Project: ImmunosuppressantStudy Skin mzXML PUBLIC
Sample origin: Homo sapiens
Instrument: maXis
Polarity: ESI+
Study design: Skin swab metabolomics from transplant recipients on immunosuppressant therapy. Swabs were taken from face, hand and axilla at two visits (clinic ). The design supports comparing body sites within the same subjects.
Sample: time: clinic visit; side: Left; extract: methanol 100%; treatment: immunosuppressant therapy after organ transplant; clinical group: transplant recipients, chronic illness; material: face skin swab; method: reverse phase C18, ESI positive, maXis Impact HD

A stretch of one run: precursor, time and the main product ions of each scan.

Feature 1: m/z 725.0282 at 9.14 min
115.111	29
117.093	30
127.077	14
151.108	10
163.115	11
173.154	100
175.130	13
185.137	9
214.158	10
231.196	41
232.204	13
237.109	10
294.135	12
311.217	11
355.067	11
361.238	13
369.260	30
429.281	29
430.282	10
443.249	9
443.298	9
445.314	12
469.290	17
471.279	11
505.339	11
543.381	11
721.495	12
722.496	14
722.514	10
723.486	16
723.528	21

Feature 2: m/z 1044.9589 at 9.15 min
89.061	44
115.077	17
119.053	85
133.088	100
134.090	12
145.069	26
147.048	74
148.051	14
149.047	13
159.103	34
163.080	96
165.061	15
167.057	29
177.113	48
178.118	12
187.116	14
189.094	31
190.096	11
191.074	17
207.105	85
208.107	13
221.085	15
225.043	22
231.138	13
233.120	29
239.095	51
249.156	13
251.131	79
252.134	15
281.055	12
299.062	33
300.061	14
355.072	17
356.076	14
425.256	13
427.234	13

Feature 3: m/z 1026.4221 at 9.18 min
89.061	20
115.077	8
119.054	36
120.054	5
131.071	5
133.087	63
134.090	7
145.071	6
147.049	25
148.049	8
149.047	10
159.103	12
163.079	37
164.083	5
167.057	14
177.113	27
189.094	13
191.073	7
207.105	52
208.108	6
209.103	5
221.138	9
225.043	8
233.123	9
239.095	10
240.097	8
251.132	21
281.050	5
295.157	7
299.063	5
355.066	5
383.205	5
1023.437	8
1023.935	15
1024.444	9
1026.422	100

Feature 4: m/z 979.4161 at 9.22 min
89.061	52
115.076	28
119.053	59
133.087	100
134.091	19
145.068	22
147.048	80
148.051	13
159.101	21
163.079	59
165.060	18
167.058	22
177.113	29
187.124	11
189.095	43
207.105	88
208.106	14
221.084	11
221.142	13
225.043	23
233.120	22
239.096	28
240.100	13
251.057	10
251.131	55
252.135	13
295.109	11
337.200	11
355.068	18
356.070	17
426.258	11
427.237	11
429.090	10
469.283	14
976.626	11
976.692	10

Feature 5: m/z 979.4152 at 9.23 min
89.061	42
115.077	16
119.054	59
120.056	14
121.034	11
131.070	13
133.087	79
134.092	11
145.070	14
147.048	99
148.048	17
159.103	27
163.080	68
165.058	15
167.056	20
175.101	12
177.113	35
189.095	27
203.131	11
207.105	100
208.107	18
221.138	12
225.044	12
227.038	11
233.121	15
239.097	27
251.131	49
252.133	14
299.063	19
355.073	19
359.027	18
383.198	15
427.232	13
469.284	10
977.695	14
979.417	11

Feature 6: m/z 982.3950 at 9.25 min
89.061	34
115.058	9
119.053	43
133.088	29
134.089	7
143.091	6
145.071	7
147.048	35
149.043	7
159.103	16
163.080	47
164.080	6
165.058	12
167.056	20
168.057	8
177.113	16
189.095	12
191.077	14
205.124	9
207.104	43
208.104	11
221.137	13
225.045	8
233.120	6
234.118	8
239.096	21
251.132	17
281.054	7
299.053	8
383.217	6
979.644	8
979.916	13
980.638	8
982.392	100

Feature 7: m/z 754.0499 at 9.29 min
115.080	27
115.114	30
117.092	60
157.127	20
167.110	17
173.153	100
174.156	27
175.132	49
193.125	25
223.134	17
227.202	23
229.120	20
233.180	18
282.174	17
291.214	31
301.260	17
369.264	34
387.266	26
411.355	19
412.364	17
427.300	25
429.290	17
432.268	16
442.245	19
447.275	27
469.251	16
471.259	22
485.345	20
487.319	21
679.465	17
737.495	22
750.558	18
751.549	38
751.608	35
752.473	18

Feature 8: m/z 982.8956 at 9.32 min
77.007	6
89.061	21
115.075	8
117.036	5
119.054	24
120.056	5
121.031	5
133.087	25
145.069	5
147.048	40
149.045	7
159.103	8
163.078	23
164.081	5
165.062	5
167.058	6
177.112	12
189.096	13
191.073	6
203.097	7
207.105	34
208.107	7
221.140	7
225.043	9
226.046	5
239.094	13
251.131	23
295.155	6
979.925	6
980.415	8
981.390	61
982.894	100

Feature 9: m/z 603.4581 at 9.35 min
105.071	9
109.026	5
109.066	4
151.107	5
155.086	6
161.123	6
188.173	4
201.169	6
227.210	5
233.009	5
241.147	5
253.089	5
291.234	5
303.162	5
309.363	5
316.153	9
316.185	7
319.188	30
320.191	13
326.268	5
345.205	7
345.236	11
347.218	100
348.222	29
349.174	5
349.230	5
372.235	5
395.375	4
400.456	14
531.248	5
533.412	7
543.415	5
561.063	5
601.447	10
601.904	6
603.454	30

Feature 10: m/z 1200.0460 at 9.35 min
77.007	11
87.049	11
89.060	33
90.066	11
115.075	28
119.052	19
133.086	100
134.090	13
145.069	27
147.048	68
159.101	40
163.080	57
177.113	74
189.097	23
207.105	69
208.108	19
221.140	16
225.043	11
239.094	25
251.131	55
252.132	12
275.163	15
285.010	11
295.102	12
295.159	13
299.061	16
355.071	13
356.069	11
359.019	11
397.246	15
429.087	11
486.296	13
691.404	13
1197.564	11
1198.066	20
1200.042	33

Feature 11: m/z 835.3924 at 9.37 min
89.059	42
115.079	17
119.051	15
131.072	17
133.087	100
135.095	22
144.084	20
145.069	20
147.049	25
166.090	28
177.113	89
188.106	17
189.093	16
195.116	16
199.126	22
207.105	27
221.137	45
225.044	26
227.203	15
239.095	25
239.148	26
251.134	30
255.229	28
269.250	22
283.177	86
284.175	20
299.061	23
327.195	21
347.172	15
507.274	22
789.450	16
831.598	25
832.569	16
832.620	17
833.466	18
833.606	39

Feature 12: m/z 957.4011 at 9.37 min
89.062	39
115.074	17
117.091	15
119.053	74
133.088	86
145.067	25
146.070	14
147.048	69
148.051	23
149.046	17
159.103	18
163.080	81
167.055	31
175.134	15
177.112	37
189.094	18
207.105	100
208.107	32
221.082	13
225.044	18
233.118	20
239.094	32
251.130	68
291.212	19
299.064	23
331.210	14
355.070	19
359.028	19
447.271	13
470.285	14
563.380	19
954.658	20
955.688	23

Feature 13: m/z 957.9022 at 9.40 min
89.062	40
115.078	30
117.090	24
119.054	69
133.088	83
145.070	24
147.047	92
149.047	16
159.103	19
163.080	100
165.059	19
167.056	24
175.094	21
177.112	45
189.093	30
191.071	15
207.105	100
208.109	18
225.042	14
233.176	21
239.092	41
239.148	15
240.097	21
251.131	62
295.155	22
359.027	16
360.025	17
381.225	19
383.216	14
427.242	23
429.095	15
680.454	14
954.663	19
955.700	20

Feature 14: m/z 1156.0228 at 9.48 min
87.048	9
89.061	48
115.077	29
119.053	55
131.070	12
133.087	100
145.069	15
147.048	62
148.049	12
159.102	44
163.079	64
164.081	13
165.062	13
167.057	11
175.097	10
177.113	45
187.117	12
189.095	29
191.077	13
207.106	89
208.105	13
221.139	13
225.045	10
231.141	21
233.122	13
239.097	25
251.133	65
295.106	10
295.157	12
299.060	28
309.192	10
355.070	12
601.357	13
1153.050	11
1153.541	12
1156.016	25

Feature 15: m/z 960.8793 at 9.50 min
89.061	17
119.054	25
121.033	5
133.087	30
145.071	5
147.048	20
163.080	17
164.081	5
177.114	13
189.097	10
203.129	6
207.106	23
208.108	6
209.101	5
225.044	9
233.119	6
239.096	14
240.098	10
251.131	13
252.135	5
355.067	5
425.250	5
958.395	5
958.665	10
959.291	5
959.378	81
960.880	100

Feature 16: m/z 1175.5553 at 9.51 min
87.046	11
89.061	31
115.077	19
119.053	42
131.072	8
133.087	100
134.092	8
145.068	14
147.048	52
159.103	22
163.080	48
164.081	8
165.059	14
167.054	16
175.099	11
177.113	67
178.120	9
189.096	33
191.074	13
207.106	81
208.107	8
221.140	12
225.042	11
231.141	11
233.121	19
239.097	17
239.148	9
251.131	48
252.135	11
265.167	8
295.157	16
299.062	10
355.072	12
383.210	8
689.414	11
1175.559	11

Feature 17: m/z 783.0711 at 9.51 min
116.118	37
117.094	33
122.103	35
173.155	100
174.157	69
175.137	42
177.116	33
199.146	33
207.143	42
231.197	79
233.171	33
249.204	31
251.129	45
289.186	32
289.244	44
305.172	39
307.189	41
311.218	54
313.197	31
349.246	53
371.238	45
425.264	35
429.286	81
473.269	36
500.337	38
501.285	59
526.376	31
645.454	59
683.661	40
734.527	34
737.492	34
779.540	41
779.649	52
780.013	43
780.348	54
781.338	35

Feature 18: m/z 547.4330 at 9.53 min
263.163	100
264.164	19
547.433	21

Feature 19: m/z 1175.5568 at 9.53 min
87.045	8
89.061	33
115.077	20
119.053	44
120.053	7
131.072	10
133.087	100
134.090	9
145.069	21
147.048	40
159.102	26
163.079	46
165.061	7
177.112	53
178.117	6
189.095	31
191.074	12
203.130	7
205.124	8
207.106	73
208.109	6
221.138	22
225.043	8
231.140	6
233.121	20
239.095	19
251.131	56
252.133	11
295.157	15
299.062	19
309.192	7
355.072	15
356.068	8
357.068	6
429.093	7
1175.558	14

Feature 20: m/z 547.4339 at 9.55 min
263.162	100
264.165	17
547.432	10

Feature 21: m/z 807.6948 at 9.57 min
89.062	55
117.091	11
119.051	15
133.088	90
134.090	16
144.074	14
147.050	22
151.112	13
163.081	22
166.092	17
167.059	22
177.113	100
178.116	16
188.104	15
221.140	39
223.061	22
227.201	29
239.095	32
239.147	21
241.214	16
251.133	12
255.233	56
283.175	36
283.266	17
284.178	20
299.062	31
327.203	15
355.071	19
356.073	13
359.032	17
375.198	19
481.265	15
525.287	14
569.312	11
804.598	13
805.586	20

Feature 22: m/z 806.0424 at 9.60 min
89.061	24
119.055	26
133.086	95
134.090	16
145.066	25
147.048	17
155.098	15
163.076	19
166.088	33
167.059	18
175.096	14
177.112	100
188.104	36
189.093	18
207.105	36
221.138	54
225.042	17
227.201	31
231.144	18
233.126	15
239.096	28
251.131	14
255.232	34
256.234	15
265.167	14
283.175	41
283.265	18
287.147	17
299.060	32
317.135	17
327.199	29
355.071	21
525.290	17
611.318	17
803.552	15
803.595	48

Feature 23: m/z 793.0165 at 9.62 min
87.046	17
89.060	51
119.051	12
133.086	100
134.091	13
144.077	18
147.047	26
166.088	18
167.058	19
177.112	40
189.097	11
195.123	11
205.129	15
221.138	33
226.048	14
239.093	26
239.150	12
251.132	24
283.175	47
285.008	27
299.060	19
327.195	18
355.067	23
407.205	11
443.276	12
479.255	12
481.257	14
569.320	18
746.408	16
789.579	16
790.583	15

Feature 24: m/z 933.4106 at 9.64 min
77.007	8
89.061	34
117.094	9
119.054	84
121.034	8
133.087	100
145.070	18
147.048	60
149.048	10
159.101	8
163.080	84
164.082	10
165.059	10
167.056	14
177.113	32
189.095	26
191.072	11
205.126	8
207.105	78
208.105	15
221.137	11
225.044	16
231.139	9
233.121	19
239.095	22
240.094	12
251.131	54
252.135	11
295.157	13
299.062	13
300.060	9
355.072	10
356.065	9
381.232	14
425.256	9
469.281	11

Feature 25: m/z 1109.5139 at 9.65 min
89.061	37
115.076	21
119.053	40
131.070	9
133.087	100
134.089	13
145.069	16
147.048	51
159.103	31
163.079	62
165.059	11
167.057	14
175.096	12
177.112	44
178.116	15
189.095	35
191.074	10
207.105	83
208.108	12
221.139	14
223.063	11
225.044	10
233.121	26
239.095	30
251.131	41
252.135	9
277.147	12
295.157	17
299.061	13
355.070	17
356.072	10
429.089	9
471.263	12
557.336	10
645.383	10
1109.511	10

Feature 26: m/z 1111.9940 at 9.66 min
87.046	15
89.061	47
115.077	21
119.054	54
133.087	100
134.090	12
145.069	18
147.049	47
159.103	28
163.080	64
164.083	10
167.056	22
177.113	46
188.105	10
189.094	34
203.129	9
205.124	10
207.105	81
221.085	9
221.138	12
223.065	10
225.043	14
231.139	10
233.120	22
239.096	24
251.132	53
252.133	14
295.157	20
299.061	21
300.061	9
339.181	11
355.070	24
359.030	11
515.290	13
557.331	12
1111.995	16

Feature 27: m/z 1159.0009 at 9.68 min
75.029	10
87.046	22
89.061	42
115.077	10
119.053	43
133.087	100
134.090	11
145.071	19
147.049	40
148.050	12
159.102	12
163.080	28
166.090	12
167.055	14
177.113	37
189.096	20
191.076	17
207.106	54
208.106	10
210.114	9
221.139	12
225.044	10
233.120	12
239.095	25
251.131	34
252.134	10
283.175	9
295.101	11
296.158	12
299.063	13
1155.025	10
1155.520	18
1156.018	37
1156.514	28
1157.021	29
1159.001	98

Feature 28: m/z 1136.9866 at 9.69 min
89.061	26
115.077	13
119.054	22
131.072	6
133.087	64
145.069	11
147.048	30
159.102	18
163.079	26
164.081	7
167.056	13
175.096	6
177.114	25
178.114	6
189.095	16
207.105	42
208.107	6
209.106	8
221.138	14
225.043	11
233.123	11
239.094	11
251.131	25
252.133	8
275.169	7
295.159	8
299.063	9
301.061	6
355.071	6
1133.012	7
1133.506	9
1134.005	25
1134.507	26
1135.003	24
1135.486	73
1136.983	100

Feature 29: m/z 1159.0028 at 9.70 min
89.061	43
119.054	37
121.051	10
133.087	86
144.078	10
145.070	21
146.069	9
147.049	41
148.051	12
159.105	21
163.079	56
166.090	22
167.054	10
177.112	56
178.116	9
189.094	20
205.127	10
207.105	51
221.137	12
225.044	18
233.123	20
239.095	29
240.095	10
251.131	61
277.147	10
295.157	13
299.064	11
355.067	10
1154.524	9
1155.023	14
1155.515	17
1156.016	35
1156.513	43
1157.024	33
1157.500	87
1159.000	100

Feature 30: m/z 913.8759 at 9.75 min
77.007	12
87.045	16
89.061	27
115.076	13
119.053	65
120.056	15
133.087	89
145.070	17
147.048	65
149.046	19
163.080	100
164.080	15
165.060	22
167.055	48
177.115	40
189.096	37
190.098	15
191.074	13
207.105	89
225.042	18
234.120	14
239.094	26
241.217	15
251.131	45
255.232	34
269.248	42
270.249	12
284.269	13
911.661	16

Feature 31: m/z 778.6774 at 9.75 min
89.060	28
117.090	16
119.054	35
133.088	100
144.080	22
145.069	24
163.076	16
167.056	21
169.049	12
177.113	53
179.122	16
188.102	15
207.104	33
223.064	12
225.046	27
233.175	12
251.132	15
255.232	15
283.175	36
287.147	12
355.073	23
358.065	12
360.030	17
371.104	12
391.188	16
419.232	13
479.254	17
569.314	13
775.590	31
775.804	14
776.601	30

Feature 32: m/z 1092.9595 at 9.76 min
87.045	9
89.061	21
115.077	13
119.054	29
131.073	7
133.087	53
144.079	9
145.069	10
147.048	19
148.050	15
159.103	10
163.080	22
164.080	8
165.057	7
167.055	11
177.113	24
189.095	14
191.076	13
207.105	38
208.104	6
221.084	7
221.139	16
225.041	7
231.142	7
233.120	13
239.097	19
251.132	32
252.133	7
299.063	7
1088.977	12
1089.487	11
1089.978	27
1090.479	19
1090.981	12
1091.457	71
1092.960	100

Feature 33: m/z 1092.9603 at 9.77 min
89.061	23
115.077	15
119.054	25
131.071	5
133.087	41
134.091	6
145.068	11
147.049	37
148.049	6
149.044	6
159.103	16
163.079	29
164.082	5
167.056	7
177.112	18
189.096	11
195.050	6
207.106	37
208.106	5
221.140	7
225.043	8
233.121	7
239.095	11
251.132	27
252.132	7
281.046	6
295.157	11
299.061	11
359.030	5
1088.992	8
1089.484	9
1089.981	15
1090.481	18
1090.976	9
1091.459	61
1092.959	100

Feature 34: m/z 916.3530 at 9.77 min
89.061	9
103.021	6
115.077	6
119.053	20
133.086	16
145.069	5
147.048	28
163.080	20
164.082	5
165.061	6
167.056	17
177.113	6
189.095	5
205.124	7
207.106	26
221.080	5
223.091	5
239.096	7
240.095	6
251.132	8
913.670	9
914.656	8
916.352	100

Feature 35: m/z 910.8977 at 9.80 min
77.006	12
89.061	41
95.017	11
115.078	10
119.053	100
120.055	13
121.035	10
133.087	86
134.093	9
145.068	17
147.049	70
159.105	15
161.097	9
163.079	69
164.082	13
165.059	12
167.057	25
177.113	35
178.114	11
189.094	24
191.073	12
207.104	78
208.108	20
221.137	15
225.040	14
233.121	9
239.096	37
240.095	9
251.130	56
252.135	14
299.061	30
355.070	20
381.228	12
425.254	12
469.283	15
907.392	11

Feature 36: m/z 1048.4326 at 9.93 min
89.060	15
119.053	22
121.030	5
133.087	29
134.093	5
145.070	5
147.049	22
149.047	8
159.103	7
163.080	25
166.095	6
167.055	10
168.058	5
177.113	18
178.118	7
189.094	16
207.105	27
208.106	11
221.090	5
225.045	6
231.139	6
233.120	7
239.094	15
239.150	6
240.098	7
251.134	19
299.066	9
301.062	5
383.209	5
469.283	5
557.331	5
1045.455	7
1045.950	9
1046.464	6
1046.691	7
1048.431	100

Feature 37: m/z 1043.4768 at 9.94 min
87.045	25
89.062	41
115.076	27
119.053	67
131.073	12
133.087	100
134.093	12
145.068	17
147.048	36
149.047	13
159.103	29
163.080	47
164.083	11
167.056	15
177.112	77
186.124	9
189.095	34
191.072	10
203.129	11
207.105	80
208.106	15
221.083	13
225.041	9
233.121	12
234.120	8
239.094	31
240.097	9
251.133	35
295.156	14
299.066	15
313.117	10
355.074	16
359.029	13
515.285	9
557.338	12
1043.481	8

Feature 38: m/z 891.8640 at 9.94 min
87.046	21
89.060	33
119.052	67
133.088	77
147.047	27
159.109	19
163.078	100
164.076	31
167.058	30
177.114	31
189.095	37
191.075	27
201.014	21
207.104	57
219.127	21
221.134	63
237.089	27
251.130	22
252.132	25
299.061	21
322.188	29
347.228	20
355.186	23
385.280	22
386.900	22
495.553	25
687.289	26
708.320	21
746.298	20
889.329	22
